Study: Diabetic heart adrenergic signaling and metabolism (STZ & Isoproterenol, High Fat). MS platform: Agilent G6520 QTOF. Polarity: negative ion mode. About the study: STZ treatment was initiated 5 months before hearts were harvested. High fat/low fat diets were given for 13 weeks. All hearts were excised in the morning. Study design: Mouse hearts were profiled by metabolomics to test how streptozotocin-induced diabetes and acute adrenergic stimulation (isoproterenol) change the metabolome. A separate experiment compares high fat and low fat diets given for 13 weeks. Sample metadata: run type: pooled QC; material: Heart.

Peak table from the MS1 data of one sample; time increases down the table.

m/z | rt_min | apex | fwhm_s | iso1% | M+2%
479.157 | 31.40 | 8.5e2 | 93 | - | -
778.507 | 31.45 | 1.9e3 | 56 | - | -
198.943 | 31.45 | 1.2e3 | 103 | - | -
732.482 | 31.45 | 8.7e2 | 12 | 66 | -
809.551 | 31.46 | 1.7e3 | 67 | - | -
134.885 | 31.46 | 1.5e3 | 9 | - | -
289.047 | 31.48 | 8.9e2 | 19 | - | -
259.907 | 31.50 | 9.3e2 | 20 | - | -
309.206 | 31.55 | 1.3e3 | 10 | - | -
798.505 | 31.56 | 8.9e2 | 11 | - | -
806.464 | 31.58 | 9.1e2 | 7 | - | -
700.472 | 31.61 | 2.1e3 | 254 | - | -
211.068 | 31.61 | 1.6e3 | 194 | 20 | -
866.540 | 31.61 | 9.9e2 | 43 | - | -
958.200 | 31.61 | 9.7e2 | 4 | - | -
309.207 | 31.66 | 8.8e2 | 26 | - | -
247.035 | 31.68 | 1.1e3 | 25 | - | -
808.550 | 31.70 | 2.4e3 | 160 | - | -
751.501 | 31.70 | 1.4e3 | 31 | - | -
758.521 | 31.70 | 1.1e3 | 14 | - | -
285.085 | 31.71 | 1.1e3 | 152 | - | -
872.559 | 31.73 | 3.5e3 | 202 | - | -
636.188 | 31.73 | 8.5e2 | 75 | - | -
841.545 | 31.78 | 1.1e3 | 66 | - | -
138.933 | 31.83 | 8.5e2 | 87 | - | -
285.088 | 31.84 | 9.4e2 | 7 | - | -
817.553 | 31.86 | 1.1e3 | 9 | - | -
781.468 | 31.86 | 1.0e3 | 65 | - | -
407.139 | 31.89 | 1.0e3 | 49 | - | -
806.463 | 31.89 | 9.7e2 | 5 | - | -
869.568 | 31.91 | 4.4e3 | 287 | - | -
766.505 | 31.91 | 2.2e3 | 68 | - | -
840.543 | 31.91 | 1.8e3 | 229 | - | -
755.478 | 31.94 | 9.7e2 | 33 | - | -
758.507 | 31.98 | 1.2e3 | 14 | - | -
289.043 | 31.98 | 1.2e3 | 34 | - | -
208.059 | 31.98 | 1.0e3 | 21 | - | -
753.477 | 32.01 | 9.0e2 | 7 | - | -
767.506 | 32.03 | 8.7e2 | 68 | - | -
1024.327 | 32.06 | 1.3e3 | 71 | - | -
233.032 | 32.08 | 1.3e3 | 31 | - | -
745.459 | 32.08 | 1.2e3 | 76 | - | -
810.518 | 32.08 | 8.7e2 | 13 | - | -
751.509 | 32.09 | 1.5e3 | 85 | - | -
825.566 | 32.09 | 9.9e2 | 35 | 75 | -
232.990 | 32.09 | 8.7e2 | 42 | - | -
771.534 | 32.11 | 9.1e2 | 38 | - | -
1025.326 | 32.16 | 1.2e3 | 77 | - | -
795.542 | 32.16 | 1.2e3 | 27 | - | -
785.557 | 32.19 | 2.3e3 | 56 | - | -
700.478 | 32.23 | 1.7e3 | 33 | - | -
753.489 | 32.23 | 8.9e2 | 22 | - | -
1023.326 | 32.26 | 1.5e3 | 73 | - | -
753.498 | 32.28 | 9.9e2 | 26 | - | -
177.031 | 32.28 | 8.6e2 | 17 | - | -
786.538 | 32.28 | 8.5e2 | 13 | - | -
726.492 | 32.29 | 3.5e3 | 69 | - | -
848.555 | 32.31 | 4.2e3 | 69 | - | -
755.492 | 32.31 | 9.7e2 | 15 | - | -
825.569 | 32.33 | 1.1e3 | 48 | - | -
698.490 | 32.34 | 3.0e3 | 91 | - | -
959.947 | 32.36 | 1.1e3 | 6 | - | -
721.453 | 32.37 | 2.0e3 | 58 | - | -
752.500 | 32.37 | 1.7e3 | 71 | - | -
754.509 | 32.37 | 1.4e3 | 66 | - | -
880.543 | 32.37 | 9.2e2 | 46 | 53 | -
784.555 | 32.39 | 4.1e3 | 67 | - | -
727.496 | 32.39 | 1.5e3 | 72 | - | -
895.587 | 32.39 | 9.6e2 | 36 | - | -
699.470 | 32.44 | 3.9e3 | 283 | - | -
248.961 | 32.46 | 1.4e3 | 123 | - | -
232.990 | 32.46 | 9.4e2 | 20 | - | -
770.539 | 32.47 | 2.0e3 | 57 | - | -
810.512 | 32.47 | 1.1e3 | 10 | - | -
198.943 | 32.47 | 9.6e2 | 51 | - | -
233.032 | 32.47 | 9.0e2 | 12 | - | -
637.185 | 32.49 | 9.2e2 | 100 | - | -
208.061 | 32.51 | 1.1e3 | 66 | - | -
316.865 | 32.51 | 9.3e2 | 55 | - | -
817.562 | 32.52 | 1.6e3 | 65 | - | -
758.485 | 32.52 | 1.3e3 | 40 | - | -
771.545 | 32.54 | 1.0e3 | 20 | - | -
849.543 | 32.61 | 1.2e3 | 70 | - | -
793.550 | 32.62 | 1.2e3 | 39 | - | -
866.536 | 32.66 | 1.3e3 | 61 | - | -
700.482 | 32.69 | 1.4e3 | 26 | - | -
285.085 | 32.71 | 1.2e3 | 78 | - | -
804.547 | 32.71 | 1.1e3 | 49 | - | -
177.033 | 32.74 | 9.0e2 | 20 | - | -
780.537 | 32.74 | 8.8e2 | 59 | - | -
794.548 | 32.76 | 1.0e3 | 10 | - | -
842.521 | 32.79 | 1.2e3 | 66 | - | -
762.499 | 32.79 | 1.2e3 | 128 | - | -
612.490 | 32.81 | 1.1e3 | 59 | - | -
391.268 | 32.86 | 9.0e2 | 11 | - | -
247.037 | 32.87 | 1.1e3 | 10 | - | -
325.017 | 32.89 | 8.5e2 | 83 | - | -
211.069 | 32.92 | 1.4e3 | 27 | - | -
850.495 | 32.94 | 1.0e3 | 6 | - | -
146.019 | 32.96 | 1.1e3 | 290 | - | -
866.533 | 32.97 | 2.3e3 | 44 | - | -
806.554 | 32.97 | 1.1e3 | 16 | - | -
817.583 | 32.97 | 1.1e3 | 17 | - | -
442.117 | 32.99 | 1.3e3 | 215 | - | -
873.560 | 32.99 | 1.1e3 | 19 | - | -
188.929 | 33.01 | 9.8e2 | 61 | - | -
636.187 | 33.04 | 1.1e3 | 118 | - | -
247.034 | 33.05 | 1.4e3 | 122 | - | -
443.113 | 33.07 | 1.8e3 | 151 | - | -
908.570 | 33.09 | 1.1e3 | 64 | - | -
804.550 | 33.10 | 1.0e3 | 34 | - | -
912.536 | 33.10 | 8.6e2 | 70 | 49 | -
840.512 | 33.12 | 1.2e3 | 43 | - | -
232.912 | 33.15 | 1.3e3 | 142 | - | -
777.526 | 33.19 | 1.5e3 | 103 | - | -
794.540 | 33.22 | 1.3e3 | 25 | - | -
813.495 | 33.22 | 1.0e3 | 25 | - | -
422.213 | 33.24 | 1.0e3 | 74 | 39 | -
889.540 | 33.25 | 2.8e3 | 85 | - | -
850.476 | 33.25 | 1.6e3 | 20 | - | -
837.518 | 33.25 | 1.3e3 | 11 | - | -
867.534 | 33.27 | 1.2e3 | 49 | - | -
465.109 | 33.29 | 1.1e3 | 63 | - | -
281.234 | 33.32 | 1.6e3 | 20 | - | -
281.237 | 33.34 | 1.3e3 | 7 | - | -
699.492 | 33.39 | 1.6e3 | 37 | - | -
819.584 | 33.39 | 1.3e3 | 79 | - | -
675.455 | 33.42 | 1.2e3 | 62 | - | -
289.045 | 33.45 | 1.2e3 | 73 | - | -
899.537 | 33.50 | 8.9e2 | 49 | 55 | -
874.515 | 33.54 | 1.2e3 | 24 | - | -
637.185 | 33.55 | 1.1e3 | 87 | - | -
725.500 | 33.59 | 1.5e3 | 77 | - | -
794.549 | 33.59 | 1.3e3 | 5 | - | -
391.272 | 33.60 | 9.2e2 | 81 | - | -
232.990 | 33.60 | 8.9e2 | 31 | - | -
465.113 | 33.62 | 9.4e2 | 9 | - | -
873.566 | 33.65 | 1.6e3 | 89 | - | -
897.575 | 33.75 | 1.8e3 | 90 | 42 | -
818.525 | 33.75 | 1.3e3 | 44 | - | -
844.556 | 33.78 | 9.8e2 | 26 | - | -
820.563 | 33.80 | 1.2e3 | 43 | - | -
851.478 | 33.82 | 1.1e3 | 51 | - | -
895.592 | 33.83 | 1.4e3 | 92 | - | -
818.607 | 33.85 | 8.9e2 | 21 | - | -
899.545 | 33.87 | 1.1e3 | 40 | 57 | -
329.238 | 33.90 | 9.4e2 | 18 | - | -
819.582 | 33.92 | 1.8e3 | 52 | - | -
316.866 | 33.92 | 9.1e2 | 33 | - | -
760.496 | 33.95 | 1.6e3 | 27 | 52 | -
146.019 | 33.95 | 9.1e2 | 13 | - | -
818.540 | 33.97 | 1.4e3 | 10 | - | -
275.095 | 33.98 | 8.6e2 | 38 | - | -
247.038 | 34.03 | 1.1e3 | 9 | - | -
711.914 | 34.07 | 8.9e2 | 124 | - | -
875.499 | 34.07 | 8.6e2 | 35 | - | -
701.470 | 34.08 | 2.1e3 | 98 | - | -
637.180 | 34.27 | 1.1e3 | 20 | - | -
762.485 | 34.28 | 1.6e3 | 52 | - | -
327.217 | 34.28 | 9.7e2 | 67 | - | -
465.108 | 34.30 | 1.3e3 | 53 | - | -
819.589 | 34.31 | 1.6e3 | 30 | - | -
601.491 | 34.38 | 1.0e3 | 24 | - | -
801.534 | 34.40 | 9.1e2 | 59 | - | -
818.606 | 34.46 | 8.9e2 | 26 | - | -
465.113 | 34.46 | 8.7e2 | 10 | - | -
820.566 | 34.48 | 9.8e2 | 21 | - | -
766.505 | 34.48 | 9.3e2 | 10 | - | -
465.106 | 34.50 | 1.2e3 | 8 | - | -
817.588 | 34.53 | 1.4e3 | 85 | - | -
637.184 | 34.55 | 9.3e2 | 29 | - | -
875.496 | 34.58 | 9.1e2 | 24 | - | -
233.032 | 34.70 | 1.0e3 | 9 | - | -
873.550 | 34.71 | 8.6e2 | 7 | - | -
654.457 | 34.85 | 1.3e3 | 32 | 40 | -
